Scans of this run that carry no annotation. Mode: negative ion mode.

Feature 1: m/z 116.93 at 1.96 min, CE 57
54.90, 1%
73.03, 68%
78.88, 1%
94.37, 2%
99.01, 6%
99.93, 62%
100.93, 2%
116.91, 2%
116.93, 100%
117.02, 13%

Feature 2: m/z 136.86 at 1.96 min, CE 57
92.92, 1%
93.03, 1%
93.05, 1%
136.84, 1%
136.86, 100%
136.89, 2%

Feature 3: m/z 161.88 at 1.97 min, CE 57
61.99, 100%
115.89, 4%
115.92, 2%
161.88, 25%

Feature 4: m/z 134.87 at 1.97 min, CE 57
134.84, 2%
134.87, 100%
134.90, 1%

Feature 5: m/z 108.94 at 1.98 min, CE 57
50.13, 9%
64.95, 23%
94.92, 26%
95.93, 47%
99.37, 10%
109.03, 100%

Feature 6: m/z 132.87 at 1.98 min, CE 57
132.84, 2%
132.87, 100%
132.90, 1%

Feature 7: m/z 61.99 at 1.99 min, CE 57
61.99, 100%

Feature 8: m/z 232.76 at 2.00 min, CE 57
99.93, 15%
100.93, 5%
115.92, 8%
116.92, 2%
116.93, 3%
132.87, 69%
134.87, 100%
143.95, 2%
144.92, 3%
175.94, 2%
187.94, 7%
188.94, 3%
232.76, 27%

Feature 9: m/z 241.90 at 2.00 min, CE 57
61.99, 13%
103.92, 100%
149.91, 14%
167.92, 4%
195.91, 4%
213.92, 50%
241.90, 3%

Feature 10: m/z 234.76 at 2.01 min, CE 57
132.87, 16%
134.87, 100%
136.86, 46%
234.76, 42%

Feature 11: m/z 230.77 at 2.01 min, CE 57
132.87, 100%
132.89, 2%
230.77, 20%

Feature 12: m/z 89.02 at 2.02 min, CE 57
87.77, 27%
89.02, 100%

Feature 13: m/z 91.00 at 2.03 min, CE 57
51.24, 100%
57.19, 90%
58.83, 79%
61.45, 95%
64.58, 89%

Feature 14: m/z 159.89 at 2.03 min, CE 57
61.99, 100%
113.89, 5%
159.89, 28%

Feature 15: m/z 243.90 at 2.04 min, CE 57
61.99, 100%
89.93, 2%
103.92, 6%
151.91, 2%
197.91, 17%
215.92, 3%
243.90, 38%

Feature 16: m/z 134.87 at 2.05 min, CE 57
134.84, 2%
134.87, 100%
134.89, 1%
134.90, 1%

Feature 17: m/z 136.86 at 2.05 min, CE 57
92.92, 1%
93.03, 1%
93.05, 2%
136.83, 2%
136.86, 100%
136.89, 1%

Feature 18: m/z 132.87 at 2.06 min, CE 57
132.84, 1%
132.87, 100%
132.89, 1%
132.90, 1%

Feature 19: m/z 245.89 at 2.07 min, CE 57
61.99, 100%
199.90, 15%
245.90, 33%

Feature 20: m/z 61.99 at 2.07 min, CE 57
61.99, 100%

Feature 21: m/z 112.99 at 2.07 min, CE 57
69.00, 100%
112.99, 4%

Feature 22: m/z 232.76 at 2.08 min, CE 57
99.93, 16%
100.93, 5%
115.92, 9%
116.92, 3%
116.93, 3%
132.87, 70%
134.87, 100%
143.95, 3%
144.92, 3%
175.94, 3%
187.94, 9%
188.94, 3%
232.76, 35%

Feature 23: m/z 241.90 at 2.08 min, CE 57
61.99, 12%
103.92, 100%
149.91, 19%
167.92, 2%
195.91, 12%
213.92, 38%
241.90, 3%

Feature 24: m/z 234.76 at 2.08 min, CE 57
132.87, 18%
134.87, 100%
136.86, 46%
234.76, 29%

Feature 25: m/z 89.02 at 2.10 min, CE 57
53.21, 20%
89.02, 100%

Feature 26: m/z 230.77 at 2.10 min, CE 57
132.87, 100%
230.77, 17%

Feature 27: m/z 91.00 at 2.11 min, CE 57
58.12, 100%

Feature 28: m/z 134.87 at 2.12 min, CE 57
134.83, 2%
134.87, 100%
134.89, 2%

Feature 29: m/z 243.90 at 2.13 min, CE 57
61.99, 100%
89.93, 2%
103.92, 6%
105.93, 2%
151.91, 3%
197.91, 17%
215.92, 4%
243.90, 35%

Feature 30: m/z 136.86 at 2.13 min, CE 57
92.92, 1%
93.03, 1%
93.05, 2%
136.84, 1%
136.86, 100%
136.89, 2%

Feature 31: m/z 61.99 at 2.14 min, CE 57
61.99, 100%

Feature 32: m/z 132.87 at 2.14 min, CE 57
132.84, 1%
132.87, 100%
132.89, 2%

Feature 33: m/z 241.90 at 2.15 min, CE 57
61.99, 14%
103.92, 100%
149.91, 14%
167.92, 2%
195.91, 4%
213.92, 27%

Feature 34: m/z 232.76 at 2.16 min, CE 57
99.93, 30%
100.93, 10%
115.92, 17%
116.92, 4%
116.93, 7%
132.87, 70%
134.87, 100%
143.95, 5%
144.92, 5%
175.94, 5%
187.94, 11%
188.94, 5%
218.92, 3%
232.76, 24%
233.15, 3%

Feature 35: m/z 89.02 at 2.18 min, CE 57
73.27, 22%
89.02, 100%

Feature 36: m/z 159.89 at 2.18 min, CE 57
61.99, 100%
113.89, 3%
159.89, 26%

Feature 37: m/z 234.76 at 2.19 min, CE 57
132.87, 19%
134.87, 100%
136.86, 52%
234.76, 37%

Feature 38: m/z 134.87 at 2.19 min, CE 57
134.84, 2%
134.87, 100%
134.90, 1%

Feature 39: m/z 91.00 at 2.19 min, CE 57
53.10, 83%
57.52, 100%
62.34, 99%
62.36, 79%
84.74, 88%

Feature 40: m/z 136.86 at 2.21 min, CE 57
92.92, 1%
93.03, 1%
93.05, 2%
108.90, 1%
136.84, 2%
136.86, 100%
136.90, 1%

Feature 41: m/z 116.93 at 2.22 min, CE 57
66.04, 2%
73.03, 73%
87.40, 1%
92.83, 2%
94.88, 2%
99.01, 7%
99.93, 67%
100.93, 2%
116.93, 100%
116.95, 2%
117.02, 13%

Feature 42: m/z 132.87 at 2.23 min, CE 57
132.83, 1%
132.84, 1%
132.87, 100%
132.89, 2%
133.07, 1%

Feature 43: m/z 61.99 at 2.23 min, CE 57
61.99, 100%

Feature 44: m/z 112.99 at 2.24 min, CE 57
69.00, 100%
112.99, 4%

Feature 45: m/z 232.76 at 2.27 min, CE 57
99.93, 45%
100.93, 14%
100.93, 2%
115.92, 28%
116.92, 7%
116.93, 11%
117.93, 4%
132.87, 69%
134.87, 100%
143.95, 7%
144.92, 8%
144.95, 3%
145.92, 3%
175.94, 7%
176.94, 3%
187.94, 23%
188.94, 10%
218.92, 4%
232.76, 32%
233.15, 5%

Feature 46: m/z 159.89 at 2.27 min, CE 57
57.98, 3%
61.99, 100%
113.89, 5%
159.89, 28%

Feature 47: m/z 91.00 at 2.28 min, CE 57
56.21, 58%
62.84, 63%
77.36, 61%
91.03, 100%

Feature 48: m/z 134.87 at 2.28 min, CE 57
134.84, 2%
134.87, 100%
134.90, 1%

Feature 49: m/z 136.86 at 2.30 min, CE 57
92.92, 1%
93.03, 1%
93.05, 2%
108.90, 1%
136.83, 1%
136.86, 100%
136.89, 2%
137.04, 1%

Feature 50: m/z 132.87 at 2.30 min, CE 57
132.84, 2%
132.87, 100%
132.90, 2%

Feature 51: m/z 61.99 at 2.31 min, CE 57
61.99, 100%

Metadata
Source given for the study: Eggerthella lenta
Mass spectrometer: Thermo Q Exactive HF hybrid Orbitrap
This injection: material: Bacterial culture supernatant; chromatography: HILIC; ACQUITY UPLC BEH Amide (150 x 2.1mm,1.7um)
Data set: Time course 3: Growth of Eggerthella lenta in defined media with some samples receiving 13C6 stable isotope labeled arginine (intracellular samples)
